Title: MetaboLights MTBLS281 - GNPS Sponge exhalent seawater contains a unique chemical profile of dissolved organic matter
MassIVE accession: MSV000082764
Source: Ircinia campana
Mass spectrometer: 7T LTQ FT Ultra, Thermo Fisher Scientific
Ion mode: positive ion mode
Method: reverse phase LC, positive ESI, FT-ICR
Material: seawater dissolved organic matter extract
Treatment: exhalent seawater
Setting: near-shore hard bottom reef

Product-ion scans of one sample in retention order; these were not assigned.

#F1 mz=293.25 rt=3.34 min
```text
128.0228 / 100
129.0460 / 5
130.1448 / 1
230.9810 / 3
232.1051 / 3
233.0854 / 2
234.1154 / 2
247.0544 / 4
248.1044 / 3
249.1260 / 7
250.0719 / 2
257.0376 / 3
257.9925 / 2
265.0259 / 1
275.0320 / 26
276.0657 / 7
```

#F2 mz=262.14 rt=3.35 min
```text
146.0533 / 7
188.1678 / 6
189.0564 / 7
190.1710 / 5
192.0483 / 16
198.0986 / 8
200.1581 / 11
202.0632 / 14
203.2008 / 13
204.2100 / 7
216.0272 / 31
217.1349 / 11
218.0583 / 29
219.0669 / 9
220.0616 / 9
226.1065 / 12
234.1805 / 9
235.0184 / 5
244.0431 / 100
245.1169 / 49
252.8705 / 6
262.1426 / 51
```

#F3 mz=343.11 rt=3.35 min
```text
251.1467 / 2
253.1545 / 3
253.9377 / 2
263.1112 / 3
279.0894 / 4
280.0557 / 5
281.0989 / 7
282.1361 / 4
283.0346 / 4
284.0568 / 4
296.2176 / 5
297.0002 / 10
298.1549 / 8
299.0571 / 14
301.0874 / 2
307.0717 / 12
311.0935 / 3
315.0855 / 4
324.1378 / 14
325.0286 / 100
326.0659 / 26
334.1243 / 5
```

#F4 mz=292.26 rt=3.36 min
```text
128.0813 / 100
129.0080 / 79
165.1268 / 2
202.1271 / 2
221.0560 / 1
230.1980 / 4
231.0625 / 2
232.1159 / 4
233.0327 / 1
246.1118 / 6
247.2444 / 4
248.1570 / 11
249.1680 / 4
250.0902 / 1
256.1741 / 4
256.9919 / 2
260.1675 / 1
264.1529 / 4
265.1638 / 2
274.0540 / 34
275.1004 / 17
283.1580 / 2
```

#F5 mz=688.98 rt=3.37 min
```text
508.0693 / 7
542.5925 / 8
551.2690 / 7
586.4027 / 9
589.3887 / 12
600.1340 / 10
608.3160 / 9
609.0671 / 9
613.2148 / 9
615.2394 / 9
625.7269 / 11
626.3445 / 15
627.2831 / 24
634.0223 / 12
641.2939 / 12
644.2310 / 10
645.3674 / 31
651.9377 / 18
653.0936 / 20
670.1104 / 79
671.1025 / 100
672.0320 / 20
```

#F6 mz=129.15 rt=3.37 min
```text
56.0484 / 6
72.8923 / 7
82.9082 / 87
84.0323 / 100
85.9853 / 5
86.9175 / 4
100.9083 / 10
110.9065 / 11
111.9755 / 17
```

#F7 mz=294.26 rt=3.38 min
```text
128.0210 / 90
129.0519 / 72
190.0753 / 3
201.0541 / 3
206.1452 / 4
212.0998 / 3
230.1935 / 5
231.1107 / 4
232.1030 / 8
233.0175 / 4
234.0916 / 5
235.1121 / 5
248.1571 / 14
249.1690 / 9
250.0783 / 16
251.1519 / 4
252.0009 / 3
258.1292 / 7
259.0578 / 5
266.0590 / 6
276.0192 / 100
277.1058 / 45
```

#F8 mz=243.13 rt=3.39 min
```text
136.8890 / 3
146.0284 / 3
154.0623 / 4
168.9566 / 4
179.1131 / 3
181.1938 / 4
182.1068 / 5
182.9954 / 10
189.0815 / 4
195.0204 / 3
197.0136 / 11
198.1157 / 4
198.9992 / 58
200.1066 / 5
201.0340 / 4
206.9273 / 6
211.0621 / 5
211.9638 / 3
215.1654 / 10
224.2196 / 11
224.9831 / 100
226.0656 / 20
```

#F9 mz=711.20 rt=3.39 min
```text
305.0781 / 7
347.2302 / 7
397.2460 / 13
511.0278 / 9
551.2471 / 8
595.3846 / 12
605.2828 / 10
611.2040 / 9
640.1206 / 9
649.3245 / 24
665.0885 / 9
666.1945 / 14
667.1461 / 24
675.1579 / 31
676.0960 / 13
688.4449 / 10
689.0015 / 8
690.3102 / 8
692.2418 / 49
693.0571 / 100
694.0165 / 19
697.0659 / 8
```

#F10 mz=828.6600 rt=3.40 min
```text
413.9284 / 10
417.1605 / 10
485.8969 / 18
492.1994 / 13
508.3211 / 11
545.4809 / 11
591.0043 / 20
608.4984 / 10
618.9523 / 11
620.7386 / 24
736.1764 / 14
740.6927 / 23
766.1035 / 13
784.2969 / 13
785.0427 / 9
786.0331 / 15
792.1995 / 24
792.8320 / 10
801.3450 / 11
810.0153 / 100
811.0878 / 66
818.8272 / 13
```

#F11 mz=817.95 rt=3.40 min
```text
241.2299 / 8
333.9358 / 10
417.9733 / 8
421.0117 / 16
469.1495 / 11
504.0722 / 8
586.3885 / 15
710.4774 / 11
719.5090 / 9
728.8918 / 21
737.3830 / 9
740.3220 / 9
744.9662 / 8
755.0677 / 9
772.3749 / 15
773.1534 / 46
781.0554 / 20
781.7542 / 25
782.3234 / 14
799.1515 / 100
800.2815 / 60
801.3420 / 21
```

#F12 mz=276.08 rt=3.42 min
```text
128.1366 / 4
176.1939 / 3
186.0291 / 8
187.0504 / 4
190.1362 / 3
202.1869 / 4
204.1394 / 4
212.0805 / 5
214.0366 / 6
216.1018 / 15
216.9787 / 5
229.1104 / 3
230.0172 / 41
231.1868 / 12
232.0431 / 20
233.0137 / 7
240.0789 / 9
247.2798 / 5
248.1486 / 14
257.1541 / 14
257.9887 / 100
259.1095 / 31
```

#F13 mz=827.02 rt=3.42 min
```text
348.2941 / 15
387.1396 / 13
406.2538 / 14
433.9872 / 13
436.2059 / 15
443.9475 / 15
447.0760 / 16
478.3804 / 14
544.0305 / 13
589.3917 / 23
596.9789 / 18
649.9908 / 23
695.2632 / 14
713.7838 / 17
737.8354 / 12
764.2264 / 31
773.2294 / 24
783.3654 / 34
790.3210 / 13
804.4756 / 34
808.0188 / 52
809.1652 / 100
```

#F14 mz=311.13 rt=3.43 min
```text
136.0434 / 2
153.0576 / 6
208.0950 / 2
209.1545 / 2
221.0471 / 2
222.0489 / 2
223.0836 / 2
237.1028 / 2
247.0504 / 3
248.0678 / 2
249.1143 / 11
251.1609 / 4
265.1016 / 12
266.0006 / 3
267.1094 / 14
268.9584 / 2
275.0746 / 11
276.1704 / 2
279.1483 / 2
283.1019 / 5
293.0878 / 100
294.1325 / 18
```

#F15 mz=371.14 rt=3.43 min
```text
247.1930 / 3
291.0420 / 3
291.8250 / 2
296.1339 / 2
307.2054 / 2
308.1381 / 3
309.0697 / 7
310.1989 / 3
311.0309 / 5
317.0981 / 5
324.1815 / 4
325.0270 / 11
325.9991 / 7
327.2135 / 7
328.1102 / 3
334.1040 / 4
335.0151 / 17
336.1125 / 3
339.0746 / 2
352.0066 / 25
353.0211 / 100
353.9463 / 28
```

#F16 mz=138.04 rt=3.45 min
```text
68.8937 / 4
81.0503 / 1
94.9900 / 5
95.9587 / 71
96.9026 / 16
103.9408 / 2
108.9586 / 1
110.0630 / 41
110.9386 / 15
119.0721 / 4
120.0482 / 33
121.0330 / 100
124.0372 / 2
129.0581 / 3
```

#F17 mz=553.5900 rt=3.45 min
```text
406.2189 / 3
421.2532 / 3
445.0745 / 5
447.2156 / 5
467.9827 / 3
474.1577 / 6
479.3358 / 3
491.1442 / 12
492.1730 / 4
493.1572 / 3
507.0140 / 12
508.2589 / 17
509.2937 / 8
510.0994 / 14
517.1447 / 23
518.0947 / 19
519.0273 / 4
523.2736 / 4
535.0920 / 100
536.0177 / 90
536.8085 / 5
544.2292 / 4
```

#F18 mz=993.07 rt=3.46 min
```text
363.0793 / 64
384.2443 / 100
399.0501 / 39
437.3123 / 35
485.9617 / 52
491.2835 / 36
513.0203 / 46
571.2647 / 36
670.3855 / 40
714.3701 / 78
794.1288 / 78
831.2468 / 36
832.3246 / 42
867.6288 / 82
903.5328 / 39
911.1486 / 33
944.5624 / 80
948.0826 / 39
949.9614 / 41
955.7183 / 42
960.2584 / 42
973.9671 / 37
```

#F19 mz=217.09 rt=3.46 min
```text
132.0007 / 5
140.0228 / 7
144.0731 / 11
154.8958 / 16
156.1057 / 5
156.9838 / 15
158.0576 / 78
161.0092 / 7
171.0832 / 31
172.1085 / 10
173.0322 / 19
175.0645 / 18
176.0858 / 6
181.0371 / 21
185.9748 / 13
189.0430 / 39
196.1360 / 7
198.1073 / 13
199.0554 / 100
200.0544 / 32
205.0777 / 5
207.8681 / 19
```

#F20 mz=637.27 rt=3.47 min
```text
257.1809 / 4
351.2143 / 4
533.8638 / 3
547.2960 / 3
549.1781 / 6
550.3553 / 5
555.3995 / 5
566.1008 / 3
575.2753 / 5
582.8621 / 4
583.7156 / 8
590.8741 / 16
592.0908 / 7
593.1725 / 22
594.2474 / 12
597.4871 / 10
601.0601 / 12
602.0797 / 8
605.1170 / 4
619.1417 / 100
620.0587 / 14
620.8959 / 4
```

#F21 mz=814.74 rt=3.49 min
```text
253.0341 / 14
336.3538 / 22
372.4579 / 23
474.0958 / 30
488.0921 / 27
584.5707 / 17
594.0822 / 17
600.7503 / 31
615.2244 / 14
672.6475 / 38
704.1609 / 18
716.1152 / 18
753.1495 / 23
769.5226 / 18
770.2263 / 39
771.2841 / 26
778.0323 / 40
779.3304 / 24
794.1307 / 18
796.0088 / 100
796.8314 / 29
797.3910 / 48
```

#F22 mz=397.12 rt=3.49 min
```text
305.1129 / 2
308.0955 / 3
317.2899 / 3
325.0798 / 2
333.1096 / 4
334.2332 / 4
334.7986 / 2
335.3354 / 4
336.1637 / 6
337.0185 / 7
343.1123 / 2
351.0607 / 11
352.1392 / 4
353.1135 / 12
354.1632 / 3
361.0576 / 13
362.2582 / 3
369.0862 / 3
378.2576 / 4
379.1087 / 100
380.1065 / 19
387.8594 / 3
```

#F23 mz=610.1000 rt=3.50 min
```text
408.0122 / 4
460.8806 / 4
494.2103 / 3
520.9310 / 4
528.2610 / 5
530.1554 / 6
547.0612 / 7
548.0775 / 5
550.3045 / 5
555.9354 / 6
556.6181 / 5
564.1088 / 11
565.2055 / 10
566.1068 / 10
569.2028 / 4
573.2214 / 8
574.0590 / 18
575.1260 / 4
582.3146 / 8
591.1804 / 31
592.2109 / 100
593.0485 / 16
```

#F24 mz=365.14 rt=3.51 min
```text
276.1731 / 2
283.1408 / 3
291.0729 / 3
301.0882 / 4
302.1752 / 6
303.0569 / 10
304.0945 / 3
305.0756 / 5
306.2093 / 5
319.0364 / 13
320.1410 / 11
321.1888 / 21
322.0883 / 4
323.0082 / 4
329.0251 / 16
330.1372 / 6
333.1096 / 4
337.0795 / 3
338.2356 / 2
346.1411 / 23
347.1024 / 100
348.0656 / 33
```

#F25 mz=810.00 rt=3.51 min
```text
302.3000 / 14
365.2467 / 18
382.9949 / 23
425.2636 / 16
596.3922 / 14
628.1930 / 28
633.9523 / 46
638.9721 / 30
695.4961 / 22
696.3790 / 18
712.2313 / 16
721.4543 / 36
766.2127 / 81
772.6165 / 13
773.5193 / 39
774.2720 / 50
776.0609 / 13
782.0953 / 15
791.1506 / 57
791.8776 / 80
792.4279 / 100
793.1738 / 21
```

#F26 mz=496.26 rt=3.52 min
```text
260.1093 / 2
360.2437 / 2
409.2327 / 2
414.1131 / 2
415.9249 / 2
421.8325 / 2
423.9680 / 3
434.0497 / 7
435.1809 / 3
436.1920 / 3
442.0011 / 2
443.0781 / 4
450.0065 / 15
450.9971 / 7
452.1124 / 16
453.2134 / 5
460.0654 / 18
460.8863 / 6
464.9944 / 2
478.0581 / 100
479.0643 / 36
486.9870 / 2
```

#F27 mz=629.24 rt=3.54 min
```text
338.1793 / 4
365.1600 / 6
388.3818 / 4
453.1664 / 4
512.0511 / 4
541.1591 / 7
551.2272 / 4
563.5241 / 8
566.1310 / 8
567.3080 / 13
568.3792 / 4
568.9551 / 8
574.9803 / 11
576.0573 / 6
583.2149 / 4
584.4260 / 9
585.2791 / 11
593.1140 / 19
594.0514 / 13
610.2817 / 7
611.0438 / 100
612.0107 / 32
```

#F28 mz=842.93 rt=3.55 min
```text
363.3184 / 16
411.2883 / 12
412.0639 / 10
431.1691 / 9
450.0917 / 10
458.2791 / 9
473.9987 / 12
485.0297 / 8
494.2187 / 18
507.1070 / 18
559.2513 / 9
609.2456 / 17
631.7496 / 8
662.2762 / 17
666.7656 / 22
672.1214 / 16
717.2511 / 11
778.0655 / 8
806.5702 / 23
823.9902 / 100
824.6223 / 23
825.2867 / 68
```

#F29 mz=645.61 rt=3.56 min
```text
360.0472 / 4
427.1779 / 4
432.1425 / 4
527.1459 / 4
548.1530 / 5
550.0041 / 6
550.6476 / 7
558.2685 / 5
563.0117 / 5
564.9708 / 5
584.1965 / 4
586.1488 / 6
594.5706 / 5
601.1680 / 17
601.9719 / 11
609.1381 / 23
609.9976 / 6
618.6905 / 4
627.1722 / 100
628.1439 / 54
629.1493 / 8
636.2948 / 5
```

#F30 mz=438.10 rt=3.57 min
```text
333.0283 / 3
348.3296 / 3
350.0067 / 2
358.1743 / 3
374.0333 / 6
375.1974 / 4
376.0811 / 5
377.1613 / 3
378.1041 / 4
391.2363 / 3
392.2038 / 13
393.1004 / 9
394.2355 / 9
395.0665 / 2
402.1370 / 12
403.0467 / 6
408.9398 / 2
410.1320 / 3
419.1341 / 27
420.1216 / 100
421.1879 / 21
428.7913 / 6
```
